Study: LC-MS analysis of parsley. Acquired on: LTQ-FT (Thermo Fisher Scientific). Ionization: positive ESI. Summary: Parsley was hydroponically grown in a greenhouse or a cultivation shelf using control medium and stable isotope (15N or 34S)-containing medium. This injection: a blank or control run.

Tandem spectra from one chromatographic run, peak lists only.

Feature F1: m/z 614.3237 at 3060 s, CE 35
m/z,I
199.010,14.01
284.225,6.40
303.009,13.11
310.923,8.22
353.653,17.44
385.866,15.21
467.922,19.15
481.554,15.58
483.474,14.45
502.015,24.17
520.023,19.15
524.643,31.20
533.436,15.62
552.006,6.85
554.548,19.92
560.118,6.33
571.059,25.49
572.400,8.62
578.292,56.64
588.547,17.71
596.209,100.00
597.069,56.10

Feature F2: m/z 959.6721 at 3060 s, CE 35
m/z,I
619.583,11.18
804.472,28.20
811.102,75.20
825.845,16.87
843.945,15.70
912.996,70.56
922.975,71.92
923.892,68.95
940.962,29.59
942.158,100.00

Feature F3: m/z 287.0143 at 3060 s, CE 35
m/z,I
123.158,5.19
130.954,4.79
174.917,5.30
177.021,8.03
191.087,4.26
192.907,6.94
197.043,6.19
222.956,8.31
224.970,10.61
229.120,5.91
241.225,15.58
243.226,9.27
244.152,7.10
245.943,100.00
255.002,5.56
258.739,7.12
268.245,33.54
269.227,43.41
271.013,4.35

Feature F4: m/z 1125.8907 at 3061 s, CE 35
m/z,I
994.228,29.79
995.177,23.69
1000.412,15.37
1097.542,41.65
1105.807,100.00
1107.564,93.99

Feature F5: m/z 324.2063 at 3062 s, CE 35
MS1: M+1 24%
m/z,I
268.192,100.00

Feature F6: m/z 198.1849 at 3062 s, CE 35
m/z,I
67.014,21.19
68.942,51.76
72.054,18.49
78.910,28.15
80.973,52.59
82.930,93.36
85.932,23.34
92.931,46.12
95.073,50.54
97.076,100.00
100.050,24.96
107.054,41.14
108.994,13.02
111.100,27.91
114.049,34.50
121.014,48.83
125.083,18.18
128.014,29.42
157.015,36.38
163.199,10.39
180.088,25.63
181.147,11.09

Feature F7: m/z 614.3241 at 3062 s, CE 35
m/z,I
212.199,41.06
227.155,27.00
348.098,13.28
355.227,6.36
383.826,35.64
405.066,17.87
500.460,25.66
503.698,15.01
513.823,57.23
551.076,7.40
567.867,49.90
573.010,36.55
583.787,15.60
592.141,32.76
594.958,100.00
596.967,73.88

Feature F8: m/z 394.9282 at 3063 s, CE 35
m/z,I
160.097,7.70
163.189,19.91
170.963,7.04
228.989,6.20
239.127,6.19
252.215,6.53
259.322,6.56
267.068,7.03
271.023,5.87
279.270,6.26
286.877,7.25
307.195,7.40
317.731,5.89
319.319,13.23
324.222,6.56
344.868,6.19
353.884,21.86
358.110,11.82
364.991,5.94
376.377,27.42
377.289,100.00
386.470,12.44

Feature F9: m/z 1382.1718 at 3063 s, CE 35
m/z,I
1237.243,100.00

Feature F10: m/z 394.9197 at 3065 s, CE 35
m/z,I
137.020,9.12
159.087,6.84
163.197,37.99
197.077,8.04
215.042,16.21
227.160,22.03
265.207,22.99
281.223,7.15
307.362,7.71
310.673,11.21
332.286,6.63
339.153,16.56
340.898,9.31
349.172,20.65
351.098,9.14
353.194,11.48
354.078,17.99
357.315,6.95
366.104,10.10
366.876,7.83
376.223,70.56
377.169,100.00

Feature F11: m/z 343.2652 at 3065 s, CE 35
m/z,I
108.998,8.95
159.070,4.56
289.121,6.84
297.251,4.96
299.208,5.70
301.707,14.22
315.723,7.96
324.757,100.00

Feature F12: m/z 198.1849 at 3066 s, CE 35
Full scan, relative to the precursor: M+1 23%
m/z,I
67.027,20.07
69.003,44.97
72.045,16.54
78.963,15.83
80.977,50.98
83.038,100.00
86.027,22.28
93.057,33.42
95.000,29.88
96.912,89.16
100.137,23.82
107.020,62.60
108.945,14.37
110.971,39.77
114.034,20.32
121.119,47.73
125.044,27.12
128.134,24.56
135.122,16.59
139.181,13.17
156.995,31.86
180.088,27.73

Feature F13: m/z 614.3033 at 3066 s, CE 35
m/z,I
287.005,10.50
356.021,9.78
427.246,8.89
451.167,7.86
473.744,9.77
484.571,5.26
515.524,16.04
518.992,6.15
532.785,4.09
539.460,10.55
549.889,7.32
552.971,20.43
567.830,6.02
568.574,25.59
570.967,19.89
580.624,23.29
596.169,100.00
596.865,8.72
599.156,6.47
604.514,6.16

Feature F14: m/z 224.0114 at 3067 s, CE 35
m/z,I
152.106,4.64
153.108,9.12
182.967,100.00
195.107,4.43
200.811,11.11
205.161,9.01
207.000,32.40
208.109,11.66

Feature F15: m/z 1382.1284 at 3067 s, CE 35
m/z,I
1217.110,100.00
1226.535,62.45
1333.947,52.00

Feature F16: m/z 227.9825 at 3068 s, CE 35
m/z,I
186.931,100.00

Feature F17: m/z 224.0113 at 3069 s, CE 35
m/z,I
182.936,100.00
200.801,10.57
205.160,4.34
206.188,6.38
207.131,20.09
208.145,10.38

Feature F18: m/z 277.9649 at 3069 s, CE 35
m/z,I
95.121,4.09
191.144,6.99
206.922,5.15
219.100,17.19
221.234,11.83
231.268,15.97
232.270,4.17
235.246,96.68
237.027,100.00
251.822,7.12
254.161,5.30
254.938,7.85
259.248,31.91
260.173,33.45
264.010,4.66

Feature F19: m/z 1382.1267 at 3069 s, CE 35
m/z,I
1284.690,73.83
1334.984,62.79
1346.347,100.00
1363.615,21.98

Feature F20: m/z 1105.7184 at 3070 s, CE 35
m/z,I
864.279,94.73
912.756,53.96
1045.843,62.89
1062.739,48.51
1100.258,100.00

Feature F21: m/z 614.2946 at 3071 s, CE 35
m/z,I
243.073,10.47
267.030,6.41
387.270,22.33
414.323,16.85
428.332,5.08
509.386,39.45
511.448,10.77
537.020,21.50
544.374,4.64
550.317,13.06
554.941,15.73
555.947,22.73
567.581,17.63
570.957,19.82
573.110,27.29
582.544,41.77
588.128,11.18
595.898,100.00
596.717,21.17

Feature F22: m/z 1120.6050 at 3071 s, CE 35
m/z,I
973.525,43.99
990.323,100.00
1048.632,32.18
1076.367,94.48
1085.180,30.64
1110.488,68.07

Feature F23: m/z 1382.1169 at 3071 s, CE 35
m/z,I
1341.387,100.00
1364.408,61.52

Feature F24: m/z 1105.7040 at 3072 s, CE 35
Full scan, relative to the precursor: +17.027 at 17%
m/z,I
1022.587,19.38
1064.795,37.43
1080.280,9.06
1085.184,98.19
1087.470,100.00
1088.333,48.75

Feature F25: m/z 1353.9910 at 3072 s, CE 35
m/z,I
1224.359,100.00

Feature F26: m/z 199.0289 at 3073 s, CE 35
m/z,I
67.013,4.55
68.953,12.43
71.988,5.90
78.938,7.60
83.005,23.54
86.081,5.83
92.990,8.87
95.080,11.60
97.018,22.99
100.075,8.43
106.975,17.57
111.023,9.54
114.030,6.49
121.017,10.30
125.093,4.11
128.168,6.98
157.922,100.00
163.103,5.09
181.111,4.18

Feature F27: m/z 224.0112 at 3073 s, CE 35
m/z,I
182.917,100.00
200.878,9.38
207.094,14.69
208.113,11.52

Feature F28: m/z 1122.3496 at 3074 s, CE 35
m/z,I
392.207,4.15
514.161,4.15
582.935,5.25
666.245,4.16
734.098,4.07
766.230,5.90
767.199,4.73
778.065,13.51
779.124,6.85
780.222,6.17
866.180,4.85
870.353,9.77
878.194,25.76
890.284,22.11
990.105,100.00
991.229,21.85

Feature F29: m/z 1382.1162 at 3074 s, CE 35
m/z,I
1110.309,17.30
1310.755,100.00
1363.998,48.68

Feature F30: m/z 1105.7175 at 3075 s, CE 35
m/z,I
996.906,30.57
1005.678,52.73
1024.339,51.46
1087.668,27.64
1096.577,100.00

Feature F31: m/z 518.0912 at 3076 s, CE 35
m/z,I
298.273,22.90
371.388,15.86
388.259,14.33
405.363,12.61
412.854,25.15
437.422,24.96
440.506,15.99
455.105,15.75
455.973,13.11
457.510,14.77
459.394,20.19
473.003,22.64
476.783,55.22
479.700,19.81
482.457,13.45
485.120,13.44
488.063,33.59
498.390,59.77
499.232,45.85
500.212,100.00
509.043,45.43
511.531,19.86

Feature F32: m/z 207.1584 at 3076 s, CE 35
m/z,I
88.963,24.83
133.062,53.42
145.073,30.30
151.033,100.00
165.815,14.01
179.082,4.58
189.155,12.67

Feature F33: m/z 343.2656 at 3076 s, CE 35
m/z,I
301.884,6.75
325.307,100.00

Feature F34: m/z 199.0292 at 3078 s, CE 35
m/z,I
69.057,8.76
72.022,4.57
78.993,5.22
80.964,13.56
82.952,23.06
85.947,7.06
93.096,11.48
95.072,10.53
97.015,19.75
100.048,8.02
106.941,18.02
111.005,10.81
114.048,8.65
120.995,14.23
125.139,4.71
128.118,6.14
135.116,4.17
157.905,100.00
163.146,4.75
181.104,7.54

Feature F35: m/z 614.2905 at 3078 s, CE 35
m/z,I
269.182,53.08
377.046,28.83
386.084,9.58
415.399,26.98
483.168,80.42
486.246,14.61
491.051,24.96
516.539,15.65
518.283,16.19
524.838,69.92
567.865,56.54
568.892,9.73
571.209,16.24
572.527,41.06
573.156,13.73
586.802,41.43
591.342,33.30
592.565,54.00
595.567,70.07
596.500,100.00
603.123,9.63
605.660,13.81

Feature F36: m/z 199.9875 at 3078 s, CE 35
m/z,I
158.861,100.00

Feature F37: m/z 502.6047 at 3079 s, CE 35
m/z,I
228.070,22.60
319.215,6.56
332.680,8.73
373.145,5.55
406.859,15.60
411.848,6.60
414.804,9.59
427.223,6.69
437.996,4.98
443.340,4.52
445.057,12.49
447.185,6.37
456.101,23.88
459.376,9.21
460.766,27.69
461.871,23.45
466.560,17.04
468.129,4.23
475.408,9.98
484.198,100.00
485.437,42.55
493.810,23.32

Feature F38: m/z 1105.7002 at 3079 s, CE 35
m/z,I
1068.911,37.92
1088.029,100.00

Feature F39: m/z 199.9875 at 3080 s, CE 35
m/z,I
158.887,100.00

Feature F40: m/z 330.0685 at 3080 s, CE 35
m/z,I
113.036,8.94
177.861,4.28
183.197,4.40
187.048,6.01
242.783,14.14
252.077,5.83
254.027,6.41
258.235,4.19
269.291,18.46
272.752,9.63
274.066,4.21
284.137,6.57
289.068,33.64
301.182,4.16
306.013,4.16
307.321,14.66
309.067,11.42
311.311,41.31
312.186,100.00
313.092,5.46
318.049,10.21

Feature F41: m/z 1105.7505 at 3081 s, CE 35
m/z,I
958.947,61.67
1061.491,100.00

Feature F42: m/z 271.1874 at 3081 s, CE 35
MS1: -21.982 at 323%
m/z,I
95.125,4.07
141.081,4.39
165.007,7.59
175.225,7.02
229.159,6.40
230.075,12.65
253.126,100.00

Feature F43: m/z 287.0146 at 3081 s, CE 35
m/z,I
158.991,6.13
163.075,4.17
171.071,4.80
174.922,8.39
197.029,6.42
205.228,5.28
208.981,4.89
222.946,4.97
226.226,4.16
241.159,5.48
244.083,7.32
246.071,100.00
258.985,6.19
269.126,53.08

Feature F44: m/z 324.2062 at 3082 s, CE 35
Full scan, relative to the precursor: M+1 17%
m/z,I
268.165,100.00

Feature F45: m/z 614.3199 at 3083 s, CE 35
m/z,I
177.042,8.39
367.136,11.10
449.229,16.98
469.944,17.16
502.436,9.34
534.677,14.79
543.158,35.42
567.717,14.87
572.967,36.23
578.570,64.65
587.079,17.85
594.078,13.22
596.186,100.00
599.503,17.16
604.787,14.33
610.740,12.37

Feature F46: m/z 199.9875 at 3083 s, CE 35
m/z,I
158.904,100.00

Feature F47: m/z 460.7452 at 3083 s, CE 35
m/z,I
170.976,7.44
254.071,4.28
267.183,6.68
315.247,6.95
320.400,5.78
328.762,8.07
346.304,9.50
354.247,8.59
355.086,5.29
383.010,4.86
394.989,4.68
400.133,14.79
406.174,14.10
414.456,12.16
417.033,8.23
419.071,68.46
426.431,14.62
434.778,9.47
439.662,12.48
442.144,100.00
442.943,36.74
451.304,33.15

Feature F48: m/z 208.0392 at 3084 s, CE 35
m/z,I
133.145,5.35
138.090,4.10
150.965,9.72
152.086,4.53
166.849,100.00
184.980,26.44

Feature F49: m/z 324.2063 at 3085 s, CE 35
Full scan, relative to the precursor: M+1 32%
m/z,I
268.177,100.00

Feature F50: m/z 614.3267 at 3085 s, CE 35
m/z,I
184.211,14.76
306.035,5.65
379.242,6.74
435.525,29.47
457.292,11.88
471.502,18.68
475.951,11.57
496.355,34.96
536.993,11.63
540.087,15.98
546.413,50.24
567.824,26.56
568.770,9.92
570.228,12.37
576.864,7.83
579.325,59.28
581.769,62.60
589.763,11.09
596.151,100.00
596.919,44.85
597.575,16.58
611.501,25.32

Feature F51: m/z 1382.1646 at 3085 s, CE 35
m/z,I
523.035,26.81
1244.413,79.49
1338.656,25.44
1363.246,100.00

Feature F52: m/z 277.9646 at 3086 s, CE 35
m/z,I
133.018,4.98
137.115,4.32
165.841,8.23
183.922,4.66
199.233,4.28
207.256,4.10
213.862,5.58
231.174,17.21
232.931,5.85
235.219,100.00
249.227,4.06
249.830,6.32
259.148,12.16
260.166,31.03
265.730,6.64
268.741,7.84

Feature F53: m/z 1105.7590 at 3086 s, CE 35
m/z,I
408.263,28.76
1035.734,29.03
1067.595,21.90
1069.430,17.68
1087.872,100.00

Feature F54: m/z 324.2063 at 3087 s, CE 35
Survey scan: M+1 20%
m/z,I
268.176,100.00

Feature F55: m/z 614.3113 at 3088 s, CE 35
m/z,I
345.163,10.30
347.303,9.75
364.034,8.61
368.984,9.38
372.050,13.59
470.850,11.68
501.416,17.07
504.035,9.36
513.100,16.42
545.838,24.39
557.512,7.51
567.976,100.00
573.190,50.24
577.783,20.14
578.430,10.19
579.232,52.98
583.946,10.14
585.549,8.58
595.485,22.99
596.378,74.66
597.726,9.80
612.741,42.14

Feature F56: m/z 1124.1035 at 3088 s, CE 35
m/z,I
759.115,46.06
779.184,33.85
791.373,47.72
880.282,31.18
971.353,8.35
976.430,11.77
991.226,30.88
995.925,32.97
1073.712,100.00

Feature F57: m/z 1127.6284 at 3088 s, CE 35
m/z,I
1005.881,21.47
1066.216,100.00
1082.557,51.37
1108.348,24.76
1127.634,51.42

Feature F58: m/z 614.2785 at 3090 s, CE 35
m/z,I
264.771,9.12
446.134,14.12
461.047,18.41
479.569,14.04
517.588,31.37
518.204,12.84
531.880,5.28
540.124,12.85
556.990,17.09
558.074,9.62
567.979,36.01
570.729,7.85
571.770,29.39
577.916,6.57
578.773,21.51
580.287,4.53
590.754,49.07
595.844,100.00
596.602,50.98
610.121,12.45

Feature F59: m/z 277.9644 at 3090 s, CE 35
m/z,I
97.074,4.46
136.869,4.66
158.152,5.05
161.112,5.88
218.239,5.03
231.049,12.21
231.977,15.87
235.205,66.89
236.833,100.00
241.245,5.15
259.183,12.17
260.198,37.82
269.767,9.55

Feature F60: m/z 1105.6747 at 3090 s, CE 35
m/z,I
869.667,100.00
1087.147,65.48
1097.971,70.61

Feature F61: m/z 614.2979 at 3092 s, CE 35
m/z,I
237.131,16.75
303.933,8.72
307.063,13.96
462.313,25.73
508.350,13.78
530.795,9.09
532.828,16.82
542.830,11.50
549.947,17.96
554.206,18.74
568.579,5.68
571.248,9.98
572.792,42.09
577.663,9.59
581.135,20.68
587.096,21.35
587.936,42.55
596.115,100.00
597.061,4.47
603.598,15.86
604.820,8.35

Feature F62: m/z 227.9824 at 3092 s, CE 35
m/z,I
186.931,100.00

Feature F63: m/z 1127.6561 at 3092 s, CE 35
m/z,I
989.816,20.24
1046.899,12.51
1061.436,33.11
1064.177,45.87
1109.426,100.00
